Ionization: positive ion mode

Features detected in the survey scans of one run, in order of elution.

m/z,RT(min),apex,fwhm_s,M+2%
475.903,1.47,7.1e0,4,-
449.972,1.48,7.7e1,6,-
440.033,1.48,2.7e1,3,-
133.052,1.48,2.5e1,4,-
320.142,1.48,1.8e1,4,-
125.025,1.49,6.9e1,3,-
143.034,1.49,6.2e1,6,-
115.033,1.49,1.0e1,7,-
396.969,1.49,4.1e0,7,-
113.023,1.50,7.5e1,4,-
141.020,1.50,6.2e1,3,-
440.973,1.51,7.0e1,3,-
143.039,1.51,6.1e1,6,-
189.126,1.51,3.3e1,3,-
435.973,1.51,2.4e1,4,-
157.013,1.52,9.5e1,4,-
148.058,1.52,4.4e1,10,-
116.071,1.52,1.2e1,8,-
304.141,1.52,4.1e0,4,-
111.007,1.53,9.2e1,6,-
230.993,1.53,8.2e1,4,-
175.028,1.53,4.6e1,5,-
187.933,1.53,1.0e1,2,-
673.181,1.55,1.0e2,5,-
102.090,1.56,5.9e0,4,-
104.104,1.57,3.4e1,10,-
365.100,1.59,3.2e1,5,-
141.002,1.59,7.1e0,4,-
362.998,1.59,4.2e0,4,-
117.018,1.59,3.2e0,6,-
116.068,1.60,1.9e1,3,-
184.059,1.60,7.5e0,5,-
128.956,1.61,2.8e1,4,-
110.019,1.62,5.1e0,5,-
147.040,1.63,1.6e1,4,-
130.966,1.64,2.2e1,4,-
147.077,1.64,1.2e1,5,-
134.045,1.65,5.1e0,5,-
158.961,1.67,3.5e1,4,-
117.934,1.67,1.3e1,4,-
114.969,1.67,1.3e1,8,-
118.093,1.67,3.0e0,4,-
143.038,1.70,1.1e1,4,-
141.960,1.71,4.7e1,13,-
128.950,1.71,3.3e1,11,-
201.958,1.71,8.1e0,4,-
128.037,1.71,5.3e0,2,-
104.109,1.73,2.2e1,4,-
292.120,1.73,1.1e1,4,-
193.927,1.73,8.0e0,5,-
102.093,1.73,9.1e0,9,-
124.051,1.74,2.4e1,7,-
147.037,1.75,1.4e1,3,-
224.069,1.75,4.1e0,5,-
101.962,1.75,3.0e0,6,-
118.938,1.76,7.1e0,6,-
348.063,1.77,3.9e1,3,-
143.958,1.77,1.7e1,3,-
133.060,1.79,1.1e1,6,-
538.124,1.80,5.5e1,2,-
673.181,1.80,1.7e1,3,-
127.037,1.81,1.1e1,6,-
514.125,1.82,9.0e1,4,-
131.040,1.82,5.9e0,6,-
229.156,1.83,6.8e1,4,-
496.085,1.83,5.1e0,5,-
115.039,1.84,8.6e0,5,-
184.065,1.85,7.3e0,6,-
595.168,1.85,7.1e0,4,-
104.104,1.86,1.7e1,6,-
156.968,1.86,3.0e0,5,-
486.116,1.87,1.6e1,3,-
215.983,1.87,1.5e1,4,-
594.132,1.87,1.3e1,3,-
137.076,1.88,2.8e1,6,-
213.987,1.88,1.8e1,5,-
319.973,1.88,1.8e1,4,-
668.074,1.88,1.5e1,3,-
130.052,1.89,7.4e1,10,-
328.140,1.89,1.2e1,4,-
814.287,1.89,1.1e1,3,-
241.154,1.90,6.4e1,5,-
104.109,1.90,1.2e1,4,-
142.043,1.93,1.8e1,6,-
145.934,1.93,5.1e0,3,-
154.997,1.94,9.1e0,5,-
133.109,1.94,7.6e1,3,-
306.163,1.94,9.1e0,5,-
163.108,1.94,5.1e0,4,-
117.934,1.95,5.1e0,6,-
130.969,1.98,2.4e1,7,-
309.091,1.98,5.1e0,4,-
129.020,1.98,4.6e0,5,-
141.961,1.99,4.8e1,11,-
241.154,1.99,4.7e1,5,-
182.071,1.99,1.1e1,5,-
182.972,1.99,6.1e0,5,-
128.955,2.00,3.3e1,8,-
133.055,2.00,7.1e0,7,-
116.075,2.03,3.0e1,9,-
